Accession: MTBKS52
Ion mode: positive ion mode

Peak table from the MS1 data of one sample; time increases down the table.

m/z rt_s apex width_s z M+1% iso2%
142.963 3 1.6e1 4 - - -
208.941 5 7.4e0 3 - - -
128.948 6 3.8e1 6 - - -
107.950 7 1.0e1 4 - - -
142.958 7 9.1e0 4 - - -
145.934 9 2.4e1 4 - - -
236.935 10 8.1e0 3 - - -
182.972 10 7.6e0 4 - - -
159.968 10 8.1e0 6 - - -
145.929 11 2.6e1 3 - - -
102.013 11 1.0e1 7 - - -
156.966 11 7.1e0 5 - - -
156.966 13 7.1e0 5 - - -
143.955 14 1.8e1 5 - - -
163.939 14 8.1e0 3 - - -
118.945 15 9.9e0 3 - - -
186.957 15 2.4e1 6 - - -
262.859 18 9.1e0 4 - - -
143.959 19 2.6e1 11 - - -
102.013 21 1.3e1 4 - - -
135.941 23 8.1e0 12 - - -
241.873 23 7.1e0 4 - - -
128.951 23 3.9e1 20 - - -
142.962 26 1.5e1 10 - - -
107.948 26 8.1e0 6 - - -
106.988 26 9.1e0 4 - - -
159.967 27 9.1e0 4 - - -
118.943 28 2.0e1 7 - - -
135.948 28 1.1e1 7 - - -
130.966 29 3.7e1 10 1 11 -
128.955 29 2.7e1 6 - - -
112.959 29 1.0e1 6 - - -
139.968 30 1.6e1 4 - - -
107.952 31 9.1e0 3 - - -
102.090 31 1.1e1 16 - - -
186.961 32 1.8e1 3 - - -
106.990 32 8.9e0 6 - - -
143.961 33 2.7e1 9 - - -
182.961 33 9.1e0 3 - - -
145.932 36 2.5e1 7 - - -
186.957 36 2.2e1 3 - - -
107.955 36 1.0e1 5 - - -
241.889 36 9.1e0 4 - - -
158.002 37 1.7e1 8 - - -
100.934 38 1.0e1 3 - - -
128.953 40 3.2e1 5 - - -
135.940 40 1.2e1 4 - - -
146.163 41 4.0e1 5 - - -
244.943 41 1.5e1 5 - - -
152.036 42 2.5e1 3 - - -
496.909 42 4.5e1 3 - - -
243.018 42 4.1e1 4 - - -
556.855 42 4.1e1 4 - - -
529.875 42 3.7e1 4 - - -
115.990 42 2.9e1 5 - - -
583.886 42 2.9e1 3 - - -
116.987 42 2.8e1 4 - - -
713.790 42 2.2e1 3 - - -
682.818 42 2.1e1 3 - - -
759.771 42 1.4e1 3 - - -
356.933 42 1.1e1 3 - - -
524.898 43 5.5e1 3 - - -
300.904 43 5.1e1 4 - - -
481.854 43 5.1e1 3 - - -
612.879 43 4.6e1 3 - - -
555.847 43 4.4e1 2 - - -
450.898 43 4.1e1 2 - - -
123.041 43 3.6e1 5 - - -
170.066 43 3.0e1 4 - - -
482.856 43 2.8e1 4 - - -
497.895 43 2.7e1 2 - - -
757.816 43 2.5e1 3 - - -
417.855 43 2.5e1 4 - - -
149.956 43 2.2e1 3 - - -
475.763 43 1.8e1 5 - - -
263.934 43 4.5e1 3 - - -
117.946 43 4.1e1 4 - - -
224.904 43 2.3e1 3 - - -
267.925 43 1.9e1 3 - - -
371.868 43 7.8e0 3 - - -
132.998 44 3.1e1 4 - - -
100.023 44 4.6e1 4 - - -
105.003 44 3.8e1 4 - - -
113.966 44 2.6e1 3 - - -
203.920 44 1.1e1 4 - - -
1066.492 46 5.1e1 3 - - -
1039.491 47 4.8e1 3 - - -
1157.455 47 4.3e1 3 - - -
1190.426 47 4.9e1 2 - - -
1298.358 47 4.5e1 4 - - -
782.631 48 4.5e1 4 - - -
1203.410 48 3.8e1 3 - - -
116.036 50 3.9e1 2 - - -
120.065 51 5.7e1 2 - - -
170.042 51 1.0e1 3 - - -
149.065 51 5.6e1 4 - - -
285.006 52 4.5e1 4 - - -
177.061 52 4.1e1 3 - - -
484.715 52 1.6e1 3 - - -
203.053 53 4.1e1 3 - - -
